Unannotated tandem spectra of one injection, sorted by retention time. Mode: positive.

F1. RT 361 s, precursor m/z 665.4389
665.4426; 999 | 365.1346; 296 | 529.0954; 254 | 292.2080; 245 | 141.0925; 241 | 275.0898; 241 | 534.8064; 233 | 200.0775; 229 | 365.1931; 229 | 95.0882; 220 | 482.2153; 220 | 137.0956; 216 | 153.0954; 212 | 338.2085; 207

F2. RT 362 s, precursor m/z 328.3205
310.3107; 999 | 280.2992; 208 | 311.3148; 189 | 292.2937; 130 | 241.2376; 117 | 203.0622; 103 | 271.1654; 94 | 310.1546; 93 | 95.0824; 91 | 179.1721; 89 | 239.2328; 89 | 130.0896; 87 | 139.1104; 84 | 93.0685; 80

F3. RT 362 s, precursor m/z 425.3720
322.3094; 999 | 323.3125; 232 | 425.3703; 184 | 308.2957; 157 | 379.1688; 149 | 362.1779; 124 | 382.1639; 121 | 162.0353; 91 | 423.2825; 82 | 197.0117; 79 | 201.1537; 79 | 278.1630; 77 | 297.2135; 77 | 259.9711; 75

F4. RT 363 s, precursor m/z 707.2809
365.1345; 999 | 366.1401; 374 | 381.1733; 239 | 663.3505; 108 | 310.3087; 95 | 704.3615; 87 | 159.1188; 86 | 545.6886; 84 | 354.3253; 83 | 623.4305; 83 | 697.7053; 76 | 681.6340; 72 | 325.2446; 70 | 299.1574; 69

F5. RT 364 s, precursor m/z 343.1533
163.0747; 999 | 105.0348; 531 | 341.3450; 314 | 164.0768; 269 | 341.2719; 223 | 215.0323; 177 | 125.1357; 170 | 180.1239; 170 | 233.0299; 167 | 151.1062; 164 | 297.2941; 164 | 314.1958; 164 | 332.2115; 164 | 296.2905; 154

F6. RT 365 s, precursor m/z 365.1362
365.1354; 999 | 345.2044; 177 | 119.0813; 93 | 99.1136; 90 | 363.2470; 88 | 305.3329; 85 | 322.3055; 83 | 133.0760; 82 | 155.0706; 82 | 133.1012; 78 | 136.8699; 75 | 238.2537; 75 | 346.2406; 74 | 353.6818; 72

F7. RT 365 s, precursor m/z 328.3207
310.3092; 999 | 95.0902; 176 | 280.2986; 142 | 311.3145; 142 | 293.2971; 122 | 292.3009; 99 | 141.0927; 94 | 247.0927; 85 | 91.0536; 82 | 289.1543; 80 | 309.2447; 79 | 321.1864; 77 | 135.1211; 75 | 177.0249; 74

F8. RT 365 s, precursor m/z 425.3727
322.3103; 999 | 323.3133; 291 | 425.3756; 254 | 241.2037; 116 | 292.2694; 101 | 231.0969; 99 | 341.1853; 95 | 338.2710; 93 | 273.2327; 92 | 411.2580; 92 | 268.2291; 86 | 168.1034; 82 | 289.0989; 82 | 324.3164; 82

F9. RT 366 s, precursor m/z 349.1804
139.0753; 999 | 285.1794; 827 | 227.1861; 792 | 239.0986; 792 | 347.2261; 741 | 251.0854; 672 | 291.1993; 672 | 235.0899; 654 | 140.0386; 637 | 177.1308; 620 | 311.1257; 603 | 97.0964; 568 | 235.1204; 551 | 347.3035; 551

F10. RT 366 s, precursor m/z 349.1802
349.1807; 999 | 99.0483; 434 | 171.1080; 417 | 329.2493; 365 | 347.2147; 356 | 172.9418; 348 | 261.0306; 339 | 347.1183; 278 | 265.2635; 261 | 347.1702; 209 | 232.1685; 139 | 173.1904; 87 | 261.7637; 52 | 313.1673; 52

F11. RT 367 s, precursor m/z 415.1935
369.1653; 999 | 413.2459; 736 | 136.9207; 483 | 351.1497; 423 | 154.9268; 406 | 349.1758; 373 | 224.1149; 351 | 353.2818; 340 | 159.9127; 335 | 387.1760; 324 | 154.9468; 318 | 305.1731; 318 | 310.3111; 307 | 333.1362; 296

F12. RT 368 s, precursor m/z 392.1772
349.1729; 999 | 370.1632; 677 | 257.0423; 603 | 350.1869; 583 | 136.9445; 562 | 369.1589; 552 | 267.1588; 510 | 333.1513; 510 | 390.2654; 500 | 124.0546; 489 | 284.2869; 489 | 172.9486; 479 | 381.6615; 479 | 376.2411; 458

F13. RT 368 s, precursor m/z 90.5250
88.0222; 999 | 81.5221; 537 | 79.0203; 416

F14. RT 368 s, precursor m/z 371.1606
371.1614; 999 | 293.1782; 380 | 368.7331; 345 | 161.1298; 339 | 349.6837; 339 | 263.1171; 315 | 313.1640; 315 | 106.0907; 309 | 337.3135; 303 | 319.1297; 280 | 172.9446; 268 | 299.1852; 268 | 369.3750; 268 | 354.3459; 262

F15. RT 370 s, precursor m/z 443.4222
443.4193; 999 | 324.3229; 932 | 325.3194; 411 | 441.2746; 264 | 379.1815; 236 | 175.0564; 229 | 391.2441; 218 | 222.9790; 200 | 85.0247; 183 | 247.2397; 176 | 133.0852; 172 | 220.9728; 169 | 163.0745; 165 | 189.1387; 165

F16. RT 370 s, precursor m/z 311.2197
135.0416; 999 | 311.2157; 543 | 290.2296; 409 | 245.0679; 385 | 173.0099; 354 | 295.2488; 354 | 309.2308; 354 | 275.0869; 346 | 95.0825; 330 | 271.1852; 330 | 191.0995; 268 | 282.3083; 260 | 309.1328; 260 | 161.0868; 236

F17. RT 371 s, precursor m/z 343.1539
163.0759; 999 | 105.0332; 349 | 164.0791; 109 | 341.1568; 45 | 106.0357; 40 | 155.9585; 38 | 114.9976; 38 | 240.2283; 36 | 85.9589; 35 | 179.1003; 34 | 218.8963; 34 | 282.2815; 32 | 123.0398; 32 | 237.2325; 32

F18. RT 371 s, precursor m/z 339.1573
339.1589; 999 | 163.0821; 441 | 142.9395; 279 | 207.0666; 230 | 168.1498; 214 | 135.1396; 210 | 227.1262; 210 | 251.1831; 194 | 291.1111; 194 | 306.1919; 190 | 185.0634; 186 | 337.1913; 186 | 299.1607; 182 | 317.2208; 170

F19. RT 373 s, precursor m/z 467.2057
385.2895; 999 | 361.1817; 605 | 198.9647; 592 | 419.1768; 552 | 467.2015; 493 | 355.0804; 434 | 464.3165; 434 | 319.0797; 401 | 444.1954; 375 | 379.1833; 348 | 461.1976; 348 | 465.2859; 342 | 460.7492; 315 | 255.0593; 309

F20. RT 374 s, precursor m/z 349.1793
349.1792; 999 | 154.9281; 162 | 151.1135; 130 | 167.9872; 111 | 236.1307; 104 | 161.0892; 102 | 175.8782; 93 | 160.1188; 90 | 245.9932; 86 | 82.9993; 79 | 83.0863; 76 | 302.1610; 76 | 128.1099; 74 | 264.0143; 74

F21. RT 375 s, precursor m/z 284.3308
284.3307; 999 | 81.0665; 25 | 208.2244; 25 | 268.2985; 24 | 239.1846; 24 | 76.0414; 22 | 183.1796; 21 | 282.7393; 21 | 240.0620; 21 | 129.9693; 19 | 229.1508; 19 | 231.2147; 18 | 269.2854; 17 | 282.2914; 17

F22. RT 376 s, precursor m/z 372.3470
372.3492; 999 | 283.2646; 788 | 310.3087; 175 | 284.2680; 118 | 285.0751; 110 | 355.3180; 106 | 205.0765; 102 | 255.1259; 102 | 370.2920; 98 | 98.0948; 96 | 223.1273; 94 | 354.3291; 90 | 287.0193; 88 | 337.2984; 88

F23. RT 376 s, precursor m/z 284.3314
284.3322; 999 | 268.2894; 43 | 237.2630; 33 | 243.3086; 32 | 185.1526; 29 | 97.0938; 26 | 111.0772; 23 | 76.0501; 22 | 260.2469; 21 | 210.9626; 20 | 243.1752; 17 | 249.2105; 17 | 237.0761; 15 | 250.1218; 15

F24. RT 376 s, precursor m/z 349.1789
349.1791; 999 | 195.0012; 155 | 125.9401; 152 | 347.2848; 142 | 295.0299; 127 | 177.0936; 122 | 254.7893; 115 | 281.9172; 115 | 123.1413; 110 | 321.3074; 110 | 167.9976; 102 | 192.1400; 102 | 275.1592; 102 | 298.3563; 102

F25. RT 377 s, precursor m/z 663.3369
663.3347; 999 | 365.1358; 640 | 366.1425; 234 | 320.2305; 174 | 361.1717; 155 | 329.8808; 146 | 155.0952; 131 | 353.1581; 131 | 378.2753; 131 | 349.1783; 127 | 543.3969; 125 | 239.0862; 116 | 195.0596; 112 | 373.2491; 112

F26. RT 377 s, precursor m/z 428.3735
428.3734; 999 | 309.2793; 809 | 323.3129; 252 | 380.1928; 239 | 324.3208; 173 | 426.3551; 142 | 289.1325; 122 | 310.2725; 120 | 295.2793; 114 | 425.3767; 111 | 370.1738; 109 | 167.1505; 103 | 392.2161; 103 | 385.1912; 99

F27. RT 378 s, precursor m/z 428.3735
428.3691; 999 | 309.2762; 946 | 310.3137; 460 | 426.3549; 268 | 323.3100; 230 | 310.2853; 223 | 362.1718; 197 | 397.1972; 197 | 177.1189; 167 | 361.1697; 159 | 149.0919; 157 | 343.6915; 157 | 279.1988; 149 | 111.0458; 147

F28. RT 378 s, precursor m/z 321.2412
321.2378; 999 | 319.1922; 154 | 210.1084; 146 | 304.2389; 146 | 319.2232; 143 | 319.1612; 138 | 135.0540; 135 | 151.1282; 132 | 155.1002; 132 | 237.0975; 112 | 263.2392; 107 | 290.0904; 107 | 178.0769; 95 | 303.2268; 95

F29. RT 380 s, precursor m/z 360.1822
163.0754; 999 | 358.3633; 242 | 171.1053; 223 | 295.1940; 219 | 301.1490; 219 | 164.0778; 204 | 316.2332; 204 | 358.2108; 196 | 204.0838; 184 | 253.1728; 184 | 313.8820; 184 | 127.1124; 173 | 105.0310; 169 | 189.1386; 169

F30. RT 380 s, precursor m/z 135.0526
135.0531; 999 | 123.5329; 329 | 132.7801; 322

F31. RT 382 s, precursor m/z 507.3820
324.3260; 999 | 507.3801; 825 | 325.3290; 418 | 326.3321; 135 | 183.1748; 107 | 504.3606; 67 | 281.2630; 61 | 243.1565; 57 | 505.3477; 54 | 201.1591; 53 | 188.9881; 50 | 219.2229; 45 | 235.1263; 45 | 321.2360; 45

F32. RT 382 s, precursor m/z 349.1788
349.1790; 999 | 97.1039; 458 | 163.1378; 358 | 143.9489; 262 | 99.1194; 237 | 324.6851; 233 | 229.0995; 204 | 111.1152; 200 | 99.0877; 196 | 187.9696; 196 | 347.1920; 196 | 114.0864; 191 | 163.1048; 191 | 194.1190; 191

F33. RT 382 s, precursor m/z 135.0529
135.0552; 999 | 89.7786; 185 | 126.3153; 137 | 92.0161; 74

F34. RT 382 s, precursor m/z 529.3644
529.3662; 999 | 324.3245; 858 | 206.0456; 487 | 325.3273; 365 | 434.2125; 230 | 526.8331; 184 | 527.3263; 178 | 491.2982; 169 | 207.0423; 165 | 511.2688; 159 | 190.0258; 156 | 250.1770; 156 | 411.3060; 150 | 509.8353; 150

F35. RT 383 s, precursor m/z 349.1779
349.1768; 999 | 193.1503; 134 | 86.1064; 129 | 137.1282; 129 | 237.2169; 121 | 111.1233; 114 | 315.3070; 114 | 347.2402; 109 | 332.2184; 102 | 205.1249; 99 | 281.0795; 94 | 89.0564; 92 | 165.1227; 92 | 242.1806; 89

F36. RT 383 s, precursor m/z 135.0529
135.0534; 999 | 121.0863; 356

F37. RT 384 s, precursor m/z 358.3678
358.3672; 999 | 340.3457; 228 | 101.0594; 213 | 325.3326; 193 | 301.1392; 162 | 301.1868; 140 | 337.2033; 119 | 356.3608; 116 | 314.3410; 114 | 164.0867; 105 | 155.9857; 103 | 197.0227; 103 | 196.7687; 94 | 199.0379; 94

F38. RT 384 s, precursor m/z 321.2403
321.2390; 999 | 319.2202; 486 | 303.1955; 294 | 111.0772; 289 | 151.1061; 278 | 303.2315; 278 | 245.2357; 272 | 275.1516; 272 | 239.1322; 251 | 319.3708; 246 | 297.0883; 224 | 226.9521; 166 | 243.0883; 155 | 319.2559; 150

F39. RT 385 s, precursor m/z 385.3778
324.3258; 999 | 385.3786; 429 | 325.3264; 366 | 383.1837; 120 | 277.1818; 82 | 284.1924; 82 | 100.0781; 80 | 383.2090; 80 | 227.7768; 78 | 297.2441; 75 | 288.1862; 72 | 379.1855; 70 | 303.1850; 68 | 326.3279; 68

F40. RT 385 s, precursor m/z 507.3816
324.3235; 999 | 507.3820; 274 | 325.3304; 250 | 349.1794; 99 | 183.1714; 84 | 271.1520; 72 | 131.0644; 70 | 171.1520; 69 | 349.2145; 69 | 241.0397; 66 | 476.2328; 65 | 201.1845; 62 | 142.0319; 60 | 234.8000; 60

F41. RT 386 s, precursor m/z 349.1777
349.1776; 999 | 321.3149; 120 | 97.1022; 93 | 165.1355; 88 | 261.2617; 81 | 124.1187; 78 | 162.1993; 78 | 309.1955; 78 | 296.7918; 75 | 311.2448; 75 | 250.1564; 73 | 303.3099; 73 | 81.0683; 71 | 193.1172; 71

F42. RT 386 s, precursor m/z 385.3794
324.3277; 999 | 385.3793; 620 | 325.3292; 605 | 361.1767; 197 | 214.0620; 102 | 338.3732; 102 | 368.3546; 102 | 240.1422; 100 | 257.2077; 100 | 272.0700; 99 | 241.2159; 95 | 323.3427; 95 | 339.3398; 95 | 383.3426; 95

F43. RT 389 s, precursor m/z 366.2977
366.2979; 999 | 324.3241; 398 | 364.2552; 97 | 316.3359; 71 | 364.1793; 61 | 106.1055; 53 | 106.0830; 52 | 334.1938; 52 | 308.8427; 50 | 324.9041; 48 | 215.0352; 47 | 359.1488; 47 | 228.0624; 45 | 272.1096; 45

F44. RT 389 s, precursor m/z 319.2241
319.2258; 999 | 290.1618; 192 | 145.0871; 163 | 226.9494; 149 | 284.0654; 140 | 233.2092; 131 | 258.1881; 128 | 281.2133; 128 | 301.2151; 122 | 171.1158; 119 | 277.1126; 119 | 230.1758; 114 | 245.0710; 111 | 300.2233; 108

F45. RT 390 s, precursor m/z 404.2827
140.0368; 999 | 404.2794; 592 | 382.1821; 175 | 88.1224; 122 | 273.2328; 120 | 361.2022; 116 | 208.0725; 114 | 325.2843; 105 | 373.2225; 105 | 97.0611; 103 | 149.0936; 101 | 306.2303; 101 | 329.1699; 101 | 379.1806; 101

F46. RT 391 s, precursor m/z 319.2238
319.2236; 999 | 248.9430; 148 | 258.9075; 148 | 230.1756; 132 | 301.2180; 117 | 262.1821; 109 | 317.2065; 99 | 299.2299; 96 | 242.2055; 91 | 181.0405; 86 | 254.1167; 78 | 113.1368; 75 | 300.2178; 73 | 223.1660; 65

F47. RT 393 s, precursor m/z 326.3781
326.3776; 999 | 186.2221; 134 | 324.3296; 40 | 98.0983; 32 | 139.1267; 29 | 137.1305; 24 | 143.1148; 22 | 254.0435; 21 | 187.2302; 20 | 214.7812; 20 | 213.9309; 20 | 183.1337; 19 | 206.1030; 19 | 318.1704; 19

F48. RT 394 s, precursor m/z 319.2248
319.2256; 999 | 303.2334; 104 | 145.0796; 99 | 119.0854; 94 | 300.2554; 92 | 301.2211; 92 | 285.2360; 82 | 315.1091; 80 | 253.2168; 78 | 174.9613; 75 | 107.9655; 61 | 302.1711; 54 | 306.1531; 38 | 285.8880; 33

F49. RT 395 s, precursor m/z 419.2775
419.2770; 999 | 199.0872; 30 | 349.1869; 27 | 380.7563; 27 | 332.6792; 26 | 135.0518; 26 | 246.7801; 26 | 294.1573; 26 | 85.0980; 25 | 235.2027; 25 | 293.1333; 25 | 315.2274; 25 | 403.1030; 25 | 333.1728; 25

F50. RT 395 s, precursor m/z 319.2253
319.2251; 999 | 241.2099; 110 | 155.1424; 104 | 300.2248; 100 | 146.0902; 96 | 174.1785; 94 | 209.1295; 90 | 129.9580; 86 | 153.1398; 86 | 237.0670; 86 | 96.0487; 85 | 303.2422; 81 | 300.1800; 75 | 150.0056; 73

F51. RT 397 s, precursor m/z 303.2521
285.2413; 999 | 211.2072; 660 | 212.2055; 399 | 109.0992; 387 | 109.1137; 375 | 88.0479; 315 | 96.0920; 297 | 301.1496; 297 | 287.1616; 291 | 269.1457; 280 | 285.2672; 280 | 283.1615; 274 | 213.1585; 268 | 123.1151; 262

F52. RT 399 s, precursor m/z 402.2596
140.0368; 999 | 402.2560; 942 | 400.3110; 171 | 360.2652; 159 | 293.1611; 142 | 293.2188; 137 | 267.2755; 129 | 243.1443; 127 | 400.2520; 124 | 141.0406; 117 | 213.2249; 117 | 355.2994; 107 | 147.0943; 104 | 281.2365; 102

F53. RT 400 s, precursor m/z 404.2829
140.0380; 999 | 404.2801; 656 | 402.2568; 463 | 402.7614; 266 | 140.0127; 202 | 141.0440; 193 | 90.8713; 143 | 146.0926; 136 | 133.0874; 129 | 145.1278; 127 | 281.2433; 127 | 343.1168; 122 | 381.1990; 122 | 177.1679; 120

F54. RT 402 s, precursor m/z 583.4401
583.4391; 999 | 133.0867; 664 | 221.1383; 351 | 265.1646; 242 | 349.3674; 223 | 258.2456; 202 | 415.2481; 202 | 581.3924; 173 | 393.6790; 162 | 309.1852; 159 | 117.0865; 154 | 266.1667; 154 | 135.8689; 144 | 557.4033; 141

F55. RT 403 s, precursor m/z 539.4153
539.4141; 999 | 89.0614; 575 | 133.0827; 543 | 302.2769; 410 | 257.2470; 397 | 371.2262; 379 | 221.1409; 374 | 265.1574; 360 | 231.1905; 306 | 507.9959; 301 | 301.2746; 292 | 223.1549; 283 | 454.9061; 283 | 213.2171; 278

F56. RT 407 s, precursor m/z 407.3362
407.3369; 999 | 169.1928; 413 | 239.1446; 383 | 133.0817; 359 | 341.2687; 305 | 89.0586; 278 | 140.0373; 265 | 325.2706; 235 | 297.2408; 232 | 114.1353; 173 | 295.2382; 162 | 101.1255; 157 | 164.0765; 143 | 349.2221; 143

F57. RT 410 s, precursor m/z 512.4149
512.4180; 999 | 495.3887; 682 | 313.2097; 658 | 177.1138; 579 | 497.3904; 451 | 75.0131; 426 | 351.3034; 396 | 273.2132; 341 | 464.8914; 335 | 133.0884; 323 | 509.2929; 323 | 173.1172; 317 | 309.1941; 292 | 368.6949; 292

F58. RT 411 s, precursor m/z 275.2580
89.0584; 999 | 112.0311; 337 | 107.0687; 248 | 230.0009; 243 | 169.1909; 221

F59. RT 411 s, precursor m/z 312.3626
312.3633; 999 | 81.0701; 51 | 139.1175; 45 | 221.2242; 44 | 76.0451; 44 | 229.2472; 42 | 264.8683; 42 | 104.0728; 39 | 125.1290; 38 | 149.1178; 38 | 310.2656; 38 | 95.0834; 36 | 243.0513; 35 | 169.1183; 32

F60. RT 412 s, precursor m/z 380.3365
363.3088; 999 | 223.1452; 426 | 378.3681; 228 | 334.2409; 206 | 177.1202; 202 | 133.0949; 198 | 193.0731; 195 | 347.0515; 195 | 107.0747; 184 | 110.1068; 184 | 165.0181; 184 | 187.0247; 184 | 263.2427; 180 | 195.1190; 176

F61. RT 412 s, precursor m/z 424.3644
407.3375; 999 | 409.3444; 615 | 151.1000; 370 | 324.3292; 277 | 136.9816; 267 | 89.0584; 258 | 98.1024; 239 | 111.1108; 220 | 257.2493; 216 | 367.1990; 216 | 85.0650; 211 | 153.1250; 211 | 162.0129; 211 | 298.2534; 211

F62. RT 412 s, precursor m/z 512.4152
496.3875; 999 | 417.2408; 848 | 348.2641; 821 | 137.1074; 807 | 464.2866; 766 | 418.6802; 725 | 133.0874; 712 | 217.1988; 698 | 495.3947; 684 | 281.1631; 671 | 257.1855; 657 | 259.1316; 643 | 343.1867; 630 | 469.2473; 630

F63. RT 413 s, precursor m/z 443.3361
443.3345; 999 | 441.8006; 195 | 299.1916; 182 | 342.2365; 171 | 403.1766; 161 | 297.2750; 153 | 301.8360; 145 | 196.9138; 139 | 403.8497; 139 | 311.2945; 137 | 201.1854; 134 | 231.2116; 131 | 376.2791; 131 | 405.3459; 131

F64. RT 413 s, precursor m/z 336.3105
319.2842; 999 | 143.0744; 955 | 195.0650; 865 | 219.1728; 805 | 297.2419; 791 | 193.1973; 671 | 309.1709; 656 | 334.2552; 626 | 167.1068; 611 | 334.6880; 611 | 89.0564; 582 | 109.1010; 582 | 237.2261; 537 | 151.0939; 522

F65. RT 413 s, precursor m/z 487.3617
487.3608; 999 | 421.1879; 327 | 485.3642; 187 | 360.7067; 136 | 346.1181; 134 | 253.1537; 132 | 117.0928; 119 | 177.1068; 119 | 452.3262; 119 | 313.2007; 117 | 166.9962; 108 | 209.1092; 106 | 436.1917; 102 | 475.2785; 102

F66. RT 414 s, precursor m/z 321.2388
321.2425; 999 | 93.0704; 166 | 151.0978; 142 | 259.1635; 137 | 262.8974; 116 | 153.0954; 111 | 319.1470; 106 | 278.2094; 104 | 89.0565; 98 | 301.2628; 98 | 297.1671; 93 | 179.1774; 91 | 187.1553; 91 | 232.2957; 91

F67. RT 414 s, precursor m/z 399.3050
399.3052; 999 | 311.2968; 223 | 349.2074; 173 | 244.1252; 157 | 381.1522; 157 | 379.1706; 151 | 397.2824; 151 | 339.2560; 149 | 397.1836; 149 | 390.8977; 141 | 374.2103; 138 | 283.2763; 133 | 115.0359; 130 | 141.0713; 130

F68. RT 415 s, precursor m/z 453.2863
453.2841; 999 | 269.2397; 503 | 451.1386; 472 | 134.1011; 457 | 311.2027; 449 | 442.3904; 418 | 361.1717; 410 | 151.1111; 395 | 179.9877; 395 | 317.2146; 395 | 422.2730; 380 | 338.2488; 372 | 149.0231; 349 | 339.2445; 349

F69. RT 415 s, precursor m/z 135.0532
135.0518; 999 | 115.9636; 229

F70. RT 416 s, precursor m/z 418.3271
418.3268; 999 | 296.2646; 426 | 375.3041; 335 | 378.2188; 274 | 329.6861; 249 | 90.9737; 233 | 161.1323; 233 | 99.1156; 228 | 185.1339; 223 | 351.2548; 223 | 162.0880; 213 | 400.3287; 213 | 129.0189; 208 | 143.0794; 208

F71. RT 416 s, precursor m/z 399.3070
399.3058; 999 | 339.2665; 274 | 314.2312; 252 | 397.3444; 252 | 98.0965; 201 | 187.0919; 201 | 149.1009; 194 | 384.3899; 194 | 159.1214; 187 | 199.8499; 183 | 328.0918; 183 | 396.3592; 179 | 268.9724; 176 | 197.1346; 172

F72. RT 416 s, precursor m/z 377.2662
375.3027; 999 | 356.2224; 845 | 195.1264; 725 | 375.1770; 637 | 332.1971; 593 | 282.2849; 516 | 264.2118; 483 | 191.1628; 472 | 149.8158; 461 | 251.1359; 461 | 272.9994; 461 | 332.6975; 461 | 267.1990; 450 | 287.1915; 450

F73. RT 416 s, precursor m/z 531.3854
531.3870; 999 | 528.0717; 158 | 281.8340; 149 | 427.7513; 142 | 529.3401; 140 | 175.0959; 136 | 171.0638; 133 | 509.3555; 129 | 400.9457; 127 | 121.0667; 124 | 471.2337; 122 | 105.0837; 118 | 324.1804; 118 | 380.2018; 118

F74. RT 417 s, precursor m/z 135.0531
135.0532; 999 | 115.9679; 237 | 107.0830; 146 | 132.9865; 125

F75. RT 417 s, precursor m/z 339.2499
339.2484; 999 | 337.2622; 195 | 289.1530; 183 | 337.3535; 168 | 213.1320; 162 | 167.0607; 159 | 337.1015; 159 | 227.0992; 153 | 199.0662; 147 | 297.6870; 140 | 298.1779; 140 | 337.2220; 140 | 139.1129; 137 | 99.0839; 131

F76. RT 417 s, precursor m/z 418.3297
418.3272; 999 | 383.7117; 129 | 149.1033; 116 | 241.1080; 106 | 361.2047; 106 | 241.1482; 102 | 361.7542; 99 | 109.0533; 93 | 223.1364; 93 | 261.2555; 93 | 351.2538; 93 | 76.0744; 91 | 105.0857; 89 | 385.3029; 89

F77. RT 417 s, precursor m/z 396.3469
378.3401; 999 | 396.3479; 893 | 116.1084; 500 | 134.1184; 475 | 193.1644; 425 | 95.0825; 412 | 339.2563; 368 | 109.1032; 356 | 342.2383; 356 | 195.1736; 350 | 394.3383; 319 | 143.1031; 312 | 267.1683; 300 | 129.1499; 293

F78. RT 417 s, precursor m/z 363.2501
363.2518; 999 | 361.2355; 342 | 297.1910; 242 | 352.1798; 214 | 121.0405; 201 | 262.2209; 193 | 114.1312; 185 | 167.9848; 185 | 361.7467; 181 | 347.2332; 161 | 315.1873; 149 | 342.1707; 141 | 361.3836; 141 | 173.0726; 133

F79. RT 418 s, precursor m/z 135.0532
135.0513; 999 | 115.9808; 215 | 117.9532; 203 | 107.0459; 174 | 107.1344; 48

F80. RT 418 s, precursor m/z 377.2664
377.2676; 999 | 267.1960; 242 | 172.0850; 229 | 263.1982; 202 | 107.0727; 199 | 195.1292; 189 | 317.2740; 186 | 324.1517; 173 | 340.1649; 173 | 277.1358; 170 | 189.0704; 166 | 215.1490; 163 | 89.0640; 157 | 133.0875; 153

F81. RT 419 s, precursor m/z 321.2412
321.2413; 999 | 222.9374; 237 | 300.1835; 224 | 259.1734; 219 | 81.0737; 210 | 305.2455; 205 | 209.0807; 201 | 279.1559; 201 | 247.1084; 187 | 297.1607; 173 | 319.1331; 173 | 195.0653; 164 | 287.7951; 155 | 208.7961; 146

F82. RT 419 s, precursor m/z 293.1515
143.0476; 999 | 263.1079; 262 | 293.1479; 189 | 161.0569; 143 | 144.0503; 122 | 162.0585; 97 | 163.1101; 70 | 263.0105; 68 | 263.1621; 68 | 142.0398; 66 | 178.9913; 61 | 291.1567; 57 | 101.0576; 56 | 224.1268; 55

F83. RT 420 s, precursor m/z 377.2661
377.2667; 999 | 77.0455; 86 | 353.1883; 86 | 223.0918; 85 | 324.2341; 74 | 355.7346; 74 | 213.0537; 71 | 192.0465; 69 | 374.7610; 69 | 227.1023; 67 | 86.9408; 63 | 333.2056; 63 | 317.2067; 62 | 334.2083; 59

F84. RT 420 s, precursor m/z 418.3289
418.3278; 999 | 321.1936; 216 | 192.0162; 193 | 143.0709; 183 | 278.8934; 179 | 161.1020; 176 | 127.1461; 173 | 408.1101; 163 | 285.1895; 159 | 350.1933; 156 | 167.0710; 149 | 289.1294; 149 | 156.1250; 146 | 282.2950; 146

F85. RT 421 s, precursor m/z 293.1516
143.0456; 999 | 263.1036; 242 | 144.0489; 187 | 161.0573; 102 | 264.1114; 75 | 293.1485; 66 | 142.9747; 50 | 139.9186; 46 | 177.0911; 46 | 263.1370; 39 | 275.0966; 38 | 120.9879; 35 | 175.0695; 34 | 162.0606; 33

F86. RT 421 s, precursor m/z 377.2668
377.2668; 999 | 360.8884; 108 | 241.1296; 84 | 197.0117; 83 | 280.2668; 83 | 89.0584; 81 | 275.0439; 78 | 375.2346; 75 | 257.1154; 71 | 357.2741; 71 | 375.3310; 71 | 321.2042; 70 | 348.9772; 70 | 309.2552; 68

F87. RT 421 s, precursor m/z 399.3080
399.3094; 999 | 296.2947; 339 | 397.1862; 262 | 81.0683; 169 | 397.3003; 169 | 77.0490; 161 | 281.2032; 144 | 396.3393; 141 | 281.1732; 138 | 179.1775; 135 | 235.1235; 133 | 243.9451; 133 | 265.1501; 133 | 265.1889; 133

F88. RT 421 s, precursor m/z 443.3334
443.3345; 999 | 311.2925; 509 | 312.2985; 259 | 441.2849; 143 | 155.9312; 141 | 299.2623; 139 | 230.1033; 127 | 203.0226; 118 | 301.3286; 118 | 121.1039; 116 | 409.2559; 113 | 441.2263; 111 | 213.0914; 109 | 115.0701; 106

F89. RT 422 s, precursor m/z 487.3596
487.3607; 999 | 485.3338; 203 | 101.0575; 187 | 189.1277; 168 | 218.8493; 168 | 379.1902; 165 | 380.1823; 165 | 420.8644; 162 | 476.3246; 162 | 136.9258; 159 | 149.1349; 159 | 300.2248; 159 | 355.2282; 159 | 433.2106; 155

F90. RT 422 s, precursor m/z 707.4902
707.4885; 999 | 705.4597; 217 | 685.0761; 167 | 379.3412; 164 | 699.1194; 162 | 358.9453; 159 | 704.4554; 159 | 567.0566; 156 | 472.3395; 154 | 378.2823; 148 | 413.2812; 146 | 528.8351; 146 | 175.1116; 140 | 227.1292; 138

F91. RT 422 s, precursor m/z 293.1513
143.0469; 999 | 263.1046; 366 | 144.0582; 178 | 293.1545; 135 | 161.0556; 109 | 141.1541; 83 | 252.0444; 80 | 264.1503; 80 | 265.1274; 78 | 142.0321; 75 | 201.0860; 75 | 259.1189; 75 | 127.0923; 67 | 123.1126; 65

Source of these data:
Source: Homo sapiens
Instrument: maXis
Method: C18 reverse phase, ESI positive, maXis
Material: hand skin swab
Extract: ethanol-water (1:1)
Clinical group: healthy
Title: Trace detection of skin molecules on objects Volunteers 1-11 MS/MS Data
Keywords: proteomics
